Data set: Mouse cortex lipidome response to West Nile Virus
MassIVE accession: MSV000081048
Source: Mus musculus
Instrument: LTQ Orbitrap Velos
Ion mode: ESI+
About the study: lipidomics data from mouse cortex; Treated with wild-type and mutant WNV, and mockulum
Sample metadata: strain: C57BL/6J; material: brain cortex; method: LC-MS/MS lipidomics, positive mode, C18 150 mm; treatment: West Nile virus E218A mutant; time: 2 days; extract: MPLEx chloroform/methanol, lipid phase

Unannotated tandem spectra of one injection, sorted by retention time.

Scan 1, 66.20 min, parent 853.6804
848.0516(0.11)
836.8849(0.17)
835.8585(1.00)
811.1329(0.11)
810.0599(0.22)
809.0461(0.13)
808.0563(0.13)
795.9771(0.21)
673.8635(0.22)
664.4741(0.14)
586.5688(0.12)
579.6368(0.18)
529.6331(0.11)
493.4879(0.10)
451.4553(0.20)
358.0881(0.50)
339.9845(0.10)
256.9698(0.15)

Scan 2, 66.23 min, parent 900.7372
886.3612(0.03)
882.8273(0.08)
870.6915(0.02)
627.6119(0.30)
626.5248(1.00)
625.5885(0.14)
340.2526(0.05)
339.2972(0.09)
275.0410(0.04)
184.0848(0.04)

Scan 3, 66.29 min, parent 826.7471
826.7484(1.00)
809.8403(0.03)
809.0372(0.10)
808.2684(0.14)
790.6936(0.05)
783.6053(0.10)
758.7200(0.04)
711.7432(0.03)
658.7852(0.04)
618.8949(0.04)
552.5897(0.03)
542.3211(0.04)
514.3959(0.04)
507.6591(0.06)
442.4244(0.03)
348.2192(0.03)
343.4077(0.04)
190.1501(0.04)

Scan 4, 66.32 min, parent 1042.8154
658.5530(1.00)
640.5418(0.05)
578.5872(0.04)
560.5767(0.77)
542.5654(0.02)
415.2717(0.02)
385.2736(0.14)
310.3103(0.19)
307.2994(0.03)
95.0857(0.02)
93.0700(0.02)

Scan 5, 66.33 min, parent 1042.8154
1026.1431(0.02)
1024.8722(0.36)
774.8564(0.07)
758.5973(0.03)
658.5941(1.00)
635.8164(0.09)
598.6671(0.04)
578.6746(0.04)
560.6620(0.08)
385.3320(0.03)

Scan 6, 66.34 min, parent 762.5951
744.6683(0.08)
744.0059(0.10)
727.7524(0.08)
689.8528(0.07)
683.3827(0.05)
679.4360(0.09)
567.9473(0.09)
562.5461(0.06)
532.5311(0.05)
517.8342(0.11)
507.3172(0.07)
476.5208(0.07)
420.3867(0.09)
354.0817(0.05)
294.3656(0.05)
185.9777(0.04)
184.9724(0.18)
184.1195(1.00)

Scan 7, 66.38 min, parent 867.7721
849.8640(1.00)
840.9033(0.10)
840.0223(0.17)
832.0376(0.16)
809.8263(0.07)
808.5994(0.09)
784.5736(0.09)
770.5699(0.15)
761.8291(0.11)
705.7377(0.15)
688.1416(0.18)
597.4719(0.18)
499.4505(0.23)
458.5580(0.09)
415.4649(0.07)
367.3953(0.12)
321.3528(0.06)
187.1113(0.14)

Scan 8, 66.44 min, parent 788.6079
771.6510(0.03)
770.8535(0.15)
731.7188(0.04)
728.8713(0.03)
716.5691(0.02)
551.3596(0.02)
542.7751(0.03)
524.3795(0.03)
504.3649(0.02)
397.4241(0.08)
392.3887(0.09)
369.3248(0.04)
364.1668(0.03)
184.0178(1.00)

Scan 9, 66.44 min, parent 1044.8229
660.5596(0.83)
659.5565(1.00)
658.5527(0.35)
656.5377(0.63)
642.5490(0.05)
641.5479(0.06)
579.5909(0.05)
562.5829(0.69)
561.5803(0.91)
560.5774(0.38)
558.5609(0.52)
389.3048(0.10)
386.2773(0.15)
385.2733(0.10)
311.3139(0.17)
310.3104(0.29)
95.0856(0.05)
91.0542(0.05)

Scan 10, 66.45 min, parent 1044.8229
1026.2400(0.10)
947.6453(0.22)
946.6642(0.37)
920.8191(0.24)
892.3895(0.38)
848.8715(0.16)
660.5009(1.00)
656.6792(0.28)
630.7172(0.12)
607.2462(0.12)
600.5453(0.42)
576.9149(0.22)
529.3055(0.07)

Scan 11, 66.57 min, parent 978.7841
961.0449(0.32)
960.1592(1.00)
922.8818(0.31)
910.8048(0.54)
887.1362(0.56)
879.9795(0.51)
867.7095(0.39)
862.9749(0.39)
828.7012(0.35)
810.6426(0.36)
700.5942(0.35)
693.3546(0.31)
670.4823(0.30)
586.4354(0.66)
579.5081(0.43)
439.4225(0.32)
405.1732(0.27)
384.2542(0.43)

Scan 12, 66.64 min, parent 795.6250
777.6100(0.14)
718.7042(0.07)
667.7189(0.07)
652.4736(0.08)
633.6885(0.17)
632.8123(0.07)
617.6444(0.21)
615.5797(1.00)
613.5236(0.07)
605.9626(0.09)
509.4904(0.08)
501.3680(0.11)
494.3925(0.08)
447.4735(0.10)
423.4543(0.08)
265.2812(0.20)
264.2516(0.29)
197.1271(0.07)

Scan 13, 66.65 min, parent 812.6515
795.7115(1.00)
778.0704(0.09)
771.5972(0.37)
770.9656(0.09)
767.8864(0.21)
755.6791(0.17)
742.0547(0.20)
738.1428(0.08)
736.0466(0.11)
715.6259(0.14)
673.5223(0.27)
651.4847(0.08)
650.6865(0.11)
635.6964(0.10)
633.7500(0.35)
632.7376(0.09)
529.3057(0.11)
184.1345(0.13)

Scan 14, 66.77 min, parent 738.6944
738.6886(1.00)
721.7283(0.84)
720.6621(0.26)
682.6942(0.13)
680.7340(0.12)
535.4515(0.14)
521.5255(0.24)
493.3965(0.43)
479.5628(0.11)
437.3517(0.21)
423.2879(0.12)
409.3637(0.12)
367.3120(0.14)
325.3026(0.12)
311.2995(0.39)
292.2877(0.11)
269.2602(0.11)
184.0129(0.10)

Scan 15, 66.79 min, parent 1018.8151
658.5531(1.00)
640.5425(0.04)
578.5873(0.03)
560.5767(0.74)
361.2734(0.07)
310.3104(0.43)
307.2996(0.10)
203.1795(0.04)
184.0732(0.09)
135.1169(0.04)
121.1012(0.04)
119.0855(0.04)
109.1012(0.03)
107.0856(0.03)
97.0648(0.03)
95.0855(0.05)
93.0699(0.03)
91.0543(0.04)

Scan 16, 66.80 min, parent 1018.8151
1000.8989(1.00)
963.6376(0.10)
960.7766(0.04)
959.0854(0.12)
925.3828(0.12)
865.2657(0.07)
847.8809(0.06)
828.0701(0.07)
738.1447(0.08)
659.6469(0.16)
658.6456(0.67)
611.6686(0.47)
593.4535(0.08)
592.4869(0.10)
578.6577(0.16)
382.3625(0.09)
368.2521(0.11)
307.2878(0.08)

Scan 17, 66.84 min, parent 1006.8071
990.1382(0.34)
987.9971(1.00)
974.9113(0.19)
951.5714(0.68)
910.0431(0.59)
879.8981(0.07)
857.5918(0.32)
812.7506(0.17)
754.4352(0.15)
696.3067(0.45)
656.9395(0.22)
580.4716(0.29)
445.3050(0.25)
407.1600(0.31)
355.2704(0.41)
311.3353(0.34)
265.1818(0.19)

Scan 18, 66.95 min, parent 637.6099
620.5943(0.06)
619.7598(1.00)
581.2754(0.16)
565.6014(0.03)
369.3988(0.06)
367.3540(0.20)
313.3287(0.03)
297.3564(0.06)
296.3543(0.04)
295.2731(0.02)
293.1991(0.02)
269.2076(0.05)
268.2899(0.03)

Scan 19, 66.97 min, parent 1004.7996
987.7714(0.19)
986.8591(0.18)
986.1488(0.12)
904.9730(0.11)
885.0391(0.11)
880.5487(0.14)
871.7953(0.13)
766.6963(0.89)
748.7166(0.42)
740.6498(1.00)
692.8196(0.22)
563.6614(0.17)
560.5857(0.22)
496.4532(0.17)
478.4801(0.36)
464.2907(0.11)
459.7108(0.12)
339.3586(0.11)

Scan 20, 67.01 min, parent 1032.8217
1016.1998(1.00)
1014.9202(0.45)
1014.0220(0.23)
998.6689(0.52)
992.0157(0.44)
976.9525(0.27)
951.8247(0.29)
927.2272(0.46)
821.7306(0.11)
776.6605(0.16)
760.7832(0.75)
740.5757(0.97)
605.3752(0.42)

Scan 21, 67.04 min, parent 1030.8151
1030.8298(0.67)
1013.8458(0.19)
1012.9032(0.31)
1011.8876(0.34)
1010.6304(0.22)
995.9114(0.22)
983.6863(0.16)
973.7716(0.29)
970.8297(0.49)
858.8115(0.14)
847.7400(0.20)
792.6998(0.16)
766.6864(1.00)
764.7783(0.14)
748.6432(0.40)
527.4493(0.14)
524.4043(0.19)
504.3399(0.57)

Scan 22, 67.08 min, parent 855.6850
849.6949(0.13)
838.7419(0.19)
837.8647(1.00)
821.0490(0.18)
793.6445(0.09)
792.8901(0.17)
757.6304(0.12)
725.7704(0.12)
708.7791(0.10)
661.6844(0.13)
612.8868(0.09)
604.5789(0.11)
560.8430(0.10)
553.7142(0.09)
508.6608(0.24)
507.6176(0.11)
341.3844(0.10)
340.3638(0.12)

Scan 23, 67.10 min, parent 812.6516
795.2389(0.50)
780.6226(0.13)
755.7462(0.13)
753.6304(0.56)
732.5436(0.26)
714.7012(0.43)
689.6985(0.27)
658.4895(0.17)
657.8633(0.16)
650.7749(0.26)
633.6925(0.25)
632.6449(0.38)
627.5106(0.44)
605.6387(1.00)
577.4938(0.12)
309.1121(0.13)
185.9874(0.17)
184.0509(0.60)

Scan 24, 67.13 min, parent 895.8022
878.8328(0.35)
878.1512(0.50)
876.9960(0.14)
833.9957(0.23)
798.6694(0.22)
657.9484(0.19)
644.3358(0.16)
639.4955(0.23)
621.4736(0.50)
585.6672(0.31)
567.5590(1.00)
535.5232(0.13)
511.5795(0.38)
387.2287(0.16)
383.4446(0.14)
251.2756(0.14)
207.2165(0.32)
184.9454(0.14)

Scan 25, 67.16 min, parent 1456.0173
1439.0613(0.14)
1351.1608(0.15)
1071.7528(0.16)
881.6882(0.40)
880.5149(0.43)
879.6016(1.00)
878.4691(0.16)
853.5250(0.15)
852.6296(0.56)
851.5123(0.68)
850.4918(0.78)
849.5042(0.43)
821.6021(0.15)
804.6176(0.16)
604.5815(0.14)
579.7383(0.23)
577.5696(0.25)
575.7152(0.19)

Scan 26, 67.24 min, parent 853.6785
836.7051(0.21)
835.7780(1.00)
818.7339(0.69)
817.9596(0.60)
798.6259(0.60)
792.4772(0.27)
777.7036(0.42)
755.5709(0.35)
745.6272(0.22)
704.7667(0.36)
613.5376(0.41)
597.5989(0.35)
521.5046(0.21)
514.2566(0.35)
494.1980(0.30)
426.3443(0.36)
404.3304(0.62)
271.2989(0.27)

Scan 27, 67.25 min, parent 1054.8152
1037.9197(0.06)
1036.9330(0.11)
1018.8743(0.03)
1011.8046(0.02)
996.8025(0.04)
995.8394(1.00)
994.8846(0.22)
872.2734(0.03)
871.6378(0.30)
869.8625(0.04)
768.6675(0.28)
750.7290(0.03)
583.4939(0.02)
544.3737(0.02)
526.4878(0.08)
470.4235(0.04)

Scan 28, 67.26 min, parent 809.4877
800.3691(0.06)
792.5640(0.37)
791.7053(0.28)
790.7799(0.06)
750.6433(0.12)
711.9993(0.07)
647.6052(0.27)
646.6901(0.14)
631.6799(0.14)
629.6617(0.60)
628.7216(0.25)
627.4771(0.06)
435.4809(1.00)
382.3964(0.10)
340.0417(0.15)
249.1212(0.06)
223.1659(0.05)
184.0956(0.26)

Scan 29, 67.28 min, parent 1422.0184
1404.5135(0.51)
1387.6185(0.72)
1382.4136(0.31)
1364.0959(1.00)
1289.9575(0.32)
1246.3064(0.30)
1171.8101(0.59)
1062.6427(0.28)
865.4434(0.24)
847.8571(0.19)
845.6176(0.36)
839.7083(0.47)
720.3034(0.11)
498.5562(0.53)
496.4546(0.62)

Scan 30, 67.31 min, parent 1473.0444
1456.4940(0.24)
1440.9008(0.28)
1417.7397(0.29)
1417.1002(0.27)
900.3864(0.31)
899.6451(0.48)
898.4419(1.00)
897.5322(0.67)
896.7244(0.56)
878.7140(0.22)
874.6567(0.29)
873.6503(0.47)
872.4281(0.29)
871.3909(0.54)
866.6307(0.21)
849.5033(0.53)
623.6108(0.21)
601.7579(0.36)
